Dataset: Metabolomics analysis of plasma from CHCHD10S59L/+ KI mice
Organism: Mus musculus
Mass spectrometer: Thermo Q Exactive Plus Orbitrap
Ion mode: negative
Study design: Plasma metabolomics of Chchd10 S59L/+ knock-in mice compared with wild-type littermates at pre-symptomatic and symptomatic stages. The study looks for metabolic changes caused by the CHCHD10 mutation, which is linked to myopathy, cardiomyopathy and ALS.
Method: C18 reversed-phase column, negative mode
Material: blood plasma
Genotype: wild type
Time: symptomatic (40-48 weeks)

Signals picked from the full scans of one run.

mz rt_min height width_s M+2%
281.101 9.81 1.7e5 5 -
271.117 9.82 5.5e5 4 -
307.078 9.82 3.1e5 4 -
301.061 9.82 2.5e5 4 -
203.128 9.82 5.9e5 4 -
118.926 9.82 3.5e5 3 -
295.167 9.83 8.7e5 3 -
165.978 9.83 2.7e5 17 -
339.104 9.83 1.9e5 5 -
525.228 9.83 1.6e5 2 -
287.151 9.83 1.6e5 6 -
373.190 9.83 6.2e5 3 33
280.117 9.83 3.0e5 3 -
400.209 9.83 1.9e5 4 -
417.131 9.83 1.7e5 3 -
451.208 9.83 1.6e5 3 -
109.028 9.84 2.0e5 13 -
118.926 9.86 3.5e5 3 -
152.034 9.86 3.2e5 4 -
169.086 9.86 3.0e5 7 -
252.070 9.86 2.4e5 3 -
183.102 9.86 1.8e5 4 -
336.143 9.87 4.3e5 3 -
194.045 9.87 3.2e5 3 -
331.180 9.87 3.0e5 3 -
427.154 9.87 2.3e5 3 -
460.213 9.87 2.3e5 4 -
211.097 9.87 8.2e5 4 -
265.106 9.87 8.0e5 4 -
290.068 9.87 1.8e5 4 -
426.204 9.88 7.5e5 3 -
359.125 9.88 3.7e5 3 -
372.193 9.88 2.3e5 3 -
185.027 9.90 9.6e5 6 6
173.118 9.90 6.9e5 4 -
377.222 9.90 4.3e5 4 33
253.051 9.90 1.9e5 3 -
473.197 9.91 5.0e5 4 -
178.050 9.91 4.9e5 4 -
460.319 9.91 1.6e5 3 -
227.129 9.91 4.7e5 3 -
419.277 9.91 2.1e5 4 -
134.060 9.91 7.0e5 3 -
200.129 9.92 2.2e5 4 -
308.112 9.92 5.8e5 5 -
325.156 9.92 3.0e5 3 -
278.140 9.92 1.8e5 4 -
415.246 9.93 2.3e5 5 -
297.135 9.94 4.1e5 4 -
189.113 9.95 2.7e5 17 -
296.149 9.95 2.0e5 4 -
331.131 9.95 2.8e5 3 -
399.250 9.95 2.2e5 4 -
299.198 9.96 8.6e5 4 -
443.288 9.96 3.4e5 12 -
111.080 9.96 2.0e5 3 -
255.114 9.97 5.3e5 3 -
253.070 9.97 5.1e5 3 -
155.070 9.97 5.0e5 3 -
245.103 9.97 4.6e5 4 -
280.117 9.97 3.1e5 3 -
153.055 9.97 3.0e5 3 -
339.229 9.97 1.8e5 7 -
341.209 9.97 8.7e5 3 5
257.140 9.97 4.3e5 7 -
273.135 9.97 2.4e5 7 -
167.107 9.97 2.0e5 4 -
215.092 9.98 4.2e5 7 -
494.217 9.99 2.4e5 4 -
425.228 9.99 2.3e5 3 -
271.119 9.99 2.3e5 7 -
272.151 9.99 8.6e5 8 -
375.167 9.99 6.7e5 4 -
343.224 9.99 2.6e5 3 -
118.926 9.99 3.0e5 2 -
237.080 9.99 1.7e5 6 -
454.222 10.00 1.9e5 3 -
258.171 10.01 1.7e5 4 -
118.926 10.02 3.1e5 2 -
333.183 10.03 5.9e5 3 -
225.113 10.03 9.5e5 5 -
360.240 10.03 3.4e5 4 -
301.166 10.03 1.8e5 5 -
231.124 10.05 4.0e5 7 -
419.277 10.05 2.8e5 4 -
183.102 10.06 1.7e5 6 -
350.120 10.06 6.6e5 3 -
199.097 10.06 3.6e5 4 -
418.108 10.06 2.3e5 4 -
344.103 10.06 2.2e5 3 -
236.127 10.07 3.7e5 3 -
314.071 10.07 2.7e5 3 -
272.104 10.07 2.2e5 3 -
298.098 10.07 1.9e5 3 -
134.060 10.07 6.4e5 3 -
475.183 10.07 2.4e5 4 -
197.118 10.07 2.4e5 4 -
412.091 10.07 1.6e5 3 -
178.050 10.08 7.2e5 3 -
417.261 10.08 5.0e5 12 -
145.086 10.08 4.3e5 10 -
245.139 10.08 3.0e5 4 -
386.239 10.08 3.1e5 18 -
169.086 10.08 4.1e5 3 -
325.177 10.08 1.8e5 5 -
275.150 10.09 5.3e5 5 -
227.090 10.09 8.6e5 3 -
389.266 10.09 1.6e5 3 -
114.933 10.10 6.0e5 11 -
118.926 10.10 2.9e5 1 -
471.181 10.10 2.1e5 16 -
226.108 10.10 1.7e5 4 -
237.074 10.10 1.6e5 3 -
245.103 10.10 5.5e5 4 -
312.182 10.10 1.7e5 3 -
200.092 10.11 3.6e5 10 -
173.118 10.11 1.8e5 4 -
285.135 10.12 7.8e5 4 -
441.170 10.12 6.1e5 3 -
321.149 10.12 1.6e5 3 -
156.102 10.12 2.8e5 7 -
309.219 10.12 1.6e5 3 -
345.195 10.13 5.9e5 3 33
229.108 10.13 3.2e5 3 -
257.140 10.13 5.9e5 4 -
442.173 10.13 1.6e5 3 -
259.119 10.14 3.6e5 5 -
270.172 10.14 3.5e5 4 -
405.204 10.14 1.9e5 3 -
462.229 10.15 2.1e5 10 -
251.129 10.15 1.7e5 3 -
623.419 10.15 2.1e5 3 -
585.209 10.15 1.9e5 3 -
511.172 10.16 1.7e5 5 -
357.240 10.16 2.7e5 6 -
282.171 10.16 2.0e5 4 -
357.204 10.17 1.7e5 6 -
118.926 10.17 3.4e5 5 -
185.081 10.17 2.1e5 8 -
428.227 10.18 2.0e5 4 -
221.058 10.19 2.3e5 4 -
241.108 10.20 8.5e5 4 -
311.151 10.20 2.1e5 5 -
466.222 10.20 1.9e5 3 -
401.219 10.20 1.7e5 18 -
321.182 10.20 2.4e5 3 -
325.214 10.21 1.0e6 4 -
118.926 10.21 3.3e5 2 -
316.213 10.21 1.8e5 7 -
146.960 10.22 5.4e5 48 -
349.177 10.22 1.8e5 3 -
310.931 10.22 7.1e5 36 -
132.941 10.22 1.9e5 7 -
245.140 10.23 7.2e5 4 -
291.122 10.23 6.0e5 3 -
211.097 10.23 3.8e5 4 -
118.926 10.23 3.6e5 2 -
423.213 10.23 3.5e5 3 13
259.155 10.23 2.3e5 4 -
589.434 10.23 1.6e5 4 -
211.134 10.23 1.6e5 7 -
239.090 10.24 6.3e5 3 -
192.928 10.24 2.7e5 37 -
307.078 10.24 2.1e5 3 -
444.218 10.24 3.7e5 4 -
414.097 10.24 2.6e5 4 -
285.135 10.25 5.7e5 4 -
288.161 10.25 3.2e5 3 -
347.114 10.25 2.9e5 4 -
228.124 10.26 2.7e5 11 -
347.162 10.26 2.0e5 9 -
118.926 10.27 3.2e5 1 -
313.177 10.28 4.7e5 9 15
214.108 10.28 2.4e5 6 -
309.219 10.28 1.1e6 3 -
362.120 10.29 9.4e5 3 -
183.102 10.29 7.2e5 4 -
139.112 10.29 5.0e5 4 -
248.127 10.29 4.2e5 3 -
326.070 10.29 3.8e5 3 -
430.107 10.29 3.6e5 3 -
199.097 10.29 3.5e5 4 -
450.248 10.29 2.7e5 2 -
424.091 10.29 2.1e5 3 -
447.199 10.29 1.7e5 3 -
212.129 10.29 1.6e5 4 -
356.103 10.29 4.2e5 3 -
372.214 10.29 3.8e5 3 -
284.104 10.29 3.3e5 3 -
472.230 10.29 2.6e5 2 -
475.279 10.29 2.1e5 2 -
425.217 10.29 2.0e5 3 -
415.198 10.29 1.7e5 7 -
421.041 10.29 1.6e5 3 -
114.933 10.30 6.1e5 16 -
285.066 10.30 5.9e5 4 -
353.053 10.30 3.4e5 4 -
126.904 10.30 2.1e5 21 -
323.021 10.30 1.7e5 3 -
117.918 10.30 6.9e5 49 -
359.071 10.30 5.0e5 4 -
310.098 10.30 2.0e5 4 -
427.058 10.30 1.7e5 4 -
413.266 10.31 2.5e5 5 -
258.171 10.31 2.1e5 4 -
299.112 10.31 1.8e5 8 -
346.036 10.32 1.6e5 4 -
329.161 10.32 2.3e5 8 -
321.182 10.32 2.2e5 3 -
118.926 10.32 3.3e5 3 -
439.243 10.33 4.0e5 4 -
399.203 10.33 2.2e5 20 -
241.106 10.34 4.9e5 3 -
333.008 10.35 5.6e5 7 -
291.122 10.35 5.4e5 4 -
253.145 10.35 3.0e5 4 -
257.140 10.36 4.7e5 5 -
440.277 10.37 5.5e5 3 -
166.050 10.37 1.6e5 4 -
271.155 10.37 3.3e5 4 -
389.182 10.37 2.4e5 5 -
325.156 10.37 1.6e5 3 -
118.926 10.38 3.3e5 3 -
603.197 10.38 2.9e5 3 -
447.046 10.38 1.9e5 3 -
609.214 10.38 6.3e5 3 -
166.086 10.38 4.2e5 3 -
309.086 10.38 2.8e5 3 -
283.083 10.38 2.8e5 3 -
425.266 10.38 2.1e5 3 -
371.055 10.38 2.0e5 3 -
441.043 10.38 1.9e5 5 -
377.074 10.38 1.6e5 4 -
531.197 10.38 5.6e5 3 31
355.083 10.38 5.1e5 3 -
373.056 10.38 3.6e5 3 41
671.184 10.38 3.5e5 3 -
343.213 10.38 2.3e5 12 -
353.068 10.38 1.7e5 3 -
357.240 10.39 1.1e6 3 -
157.086 10.39 7.2e5 3 -
491.058 10.39 7.2e5 5 -
383.208 10.39 3.9e5 24 -
557.200 10.39 2.8e5 3 -
433.030 10.39 2.6e5 4 -
182.118 10.39 2.5e5 3 -
370.224 10.39 2.5e5 5 -
325.050 10.39 2.5e5 3 -
419.058 10.39 2.5e5 4 -
367.224 10.39 2.1e5 3 -
497.075 10.39 3.9e5 5 -
153.018 10.39 3.7e5 2 -
385.224 10.39 3.3e5 12 -
324.143 10.39 3.0e5 8 -
443.186 10.39 1.7e5 3 -
185.118 10.40 1.1e6 4 -
519.238 10.40 2.8e5 3 -
433.292 10.41 6.9e5 3 -
496.100 10.41 6.6e5 3 34
401.266 10.41 4.6e5 4 -
351.071 10.41 3.7e5 5 -
487.212 10.41 3.0e5 3 -
237.080 10.41 1.8e5 12 -
242.140 10.41 4.9e5 45 -
244.119 10.41 2.4e5 4 -
169.086 10.41 2.0e5 6 -
363.105 10.41 1.8e5 5 -
287.150 10.41 1.7e5 4 -
273.135 10.42 6.9e5 3 -
207.012 10.42 5.2e5 13 -
118.926 10.42 3.4e5 2 -
296.187 10.42 1.7e5 7 -
141.091 10.43 4.3e5 3 -
242.176 10.43 4.1e5 4 -
428.206 10.43 1.9e5 3 -
414.097 10.44 9.1e5 4 29
255.122 10.45 6.3e5 3 -
153.018 10.45 2.8e5 16 -
482.084 10.45 1.7e5 3 -
313.128 10.46 1.8e5 3 -
200.129 10.46 1.1e6 3 -
245.140 10.46 9.2e5 4 -
259.119 10.46 4.0e5 4 -
268.117 10.46 1.6e5 3 -
323.109 10.47 2.1e5 3 -
365.197 10.47 4.9e5 6 -
239.048 10.48 5.1e5 3 30
263.129 10.48 1.6e5 3 -
609.316 10.48 4.4e5 4 -
211.097 10.49 5.0e5 4 -
299.150 10.49 4.5e5 4 -
118.926 10.49 3.7e5 5 -
543.192 10.50 1.8e5 2 -
285.084 10.50 1.6e5 10 -
118.926 10.51 3.1e5 4 -
397.188 10.51 2.1e5 5 -
475.204 10.51 5.2e5 3 -
381.192 10.51 1.9e5 17 -
359.256 10.51 1.8e5 4 -
469.187 10.51 1.6e5 2 -
289.166 10.52 2.8e5 3 -
197.118 10.52 6.2e5 5 -
239.129 10.52 2.6e5 5 -
261.171 10.53 7.7e5 4 -
301.039 10.53 2.0e5 4 -
239.090 10.54 2.5e5 4 -
127.112 10.54 2.1e5 5 -
214.145 10.54 4.7e5 3 -
239.077 10.54 2.2e5 21 -
411.251 10.55 2.4e5 6 -
266.989 10.55 2.1e5 3 -
325.166 10.55 1.8e5 4 -
296.148 10.55 1.1e6 4 -
364.136 10.55 2.8e5 3 -
372.239 10.55 2.2e5 4 -
411.158 10.56 4.6e5 2 29
257.140 10.56 4.6e5 7 -
213.113 10.57 6.6e5 5 -
181.123 10.57 1.7e5 4 -
183.102 10.58 1.8e5 5 -
102.956 10.58 7.4e5 57 -
170.118 10.58 2.1e5 9 -
100.932 10.58 2.0e5 2 -
214.108 10.59 3.7e5 9 -
271.155 10.59 3.3e5 4 -
100.925 10.59 3.1e5 60 -
366.241 10.59 2.3e5 2 -
245.013 10.59 7.2e5 5 -
114.933 10.59 7.0e5 5 -
128.949 10.59 5.2e5 6 -
413.266 10.59 5.0e5 4 -
132.941 10.59 4.0e5 6 -
273.135 10.59 3.8e5 4 -
61.987 10.59 3.8e5 44 -
115.907 10.59 1.7e5 3 -
217.017 10.59 1.6e5 5 -
258.171 10.59 1.6e5 4 -
117.918 10.59 8.8e5 2 -
682.319 10.59 7.2e5 8 -
441.171 10.59 6.0e5 4 -
589.390 10.59 4.0e5 3 -
503.214 10.59 3.1e5 3 -
750.307 10.59 3.1e5 3 -
680.304 10.59 2.1e5 8 -
159.102 10.60 6.9e5 9 -
305.137 10.60 3.7e5 4 -
132.867 10.60 2.8e5 21 -
403.198 10.60 2.3e5 7 -
134.894 10.61 6.1e5 7 -
185.081 10.61 5.9e5 4 -
100.932 10.61 4.5e5 2 -
118.926 10.61 4.2e5 4 -
169.086 10.61 3.4e5 3 -
467.313 10.61 3.3e5 4 -
259.119 10.61 2.7e5 3 -
141.091 10.61 4.4e5 4 -
415.282 10.61 2.6e5 4 -
351.193 10.61 1.9e5 5 -
253.069 10.61 1.8e5 4 -
453.191 10.62 2.8e5 4 -
266.140 10.62 3.2e5 4 -
166.924 10.62 2.1e5 33 -
117.918 10.63 8.1e5 37 -
326.234 10.63 4.5e5 3 -
267.144 10.63 2.2e5 11 -
276.049 10.63 1.9e5 4 -
134.864 10.63 1.8e5 4 -
327.193 10.63 1.7e5 7 -
407.217 10.63 6.6e5 3 -
208.061 10.63 6.3e5 4 -
266.152 10.63 5.0e5 55 -
118.926 10.63 3.7e5 2 -
308.223 10.63 3.2e5 3 -
610.301 10.63 2.6e5 13 -
252.161 10.63 1.8e5 3 -
114.933 10.64 6.3e5 68 -
388.234 10.64 3.1e5 7 -
199.133 10.64 2.8e5 3 -
164.071 10.64 3.7e5 4 -
110.975 10.64 1.7e5 5 -
333.136 10.65 3.0e5 52 -
211.097 10.65 1.6e5 8 -
164.926 10.65 5.2e5 97 -
299.150 10.65 3.5e5 4 -
146.960 10.65 5.5e5 16 -
200.129 10.66 4.4e5 4 -
537.221 10.66 2.0e5 5 -
341.245 10.67 3.8e5 3 -
259.155 10.67 2.5e5 3 -
309.132 10.69 6.5e5 4 -
346.235 10.69 3.3e5 3 -
240.124 10.69 2.4e5 6 -
225.113 10.69 2.5e5 5 -
377.120 10.69 1.9e5 5 -
375.259 10.70 9.0e5 7 -
538.350 10.70 3.1e5 3 -
364.226 10.70 2.0e5 8 -
316.213 10.70 1.9e5 3 -
373.050 10.71 3.0e5 3 -
305.062 10.71 6.4e5 3 -
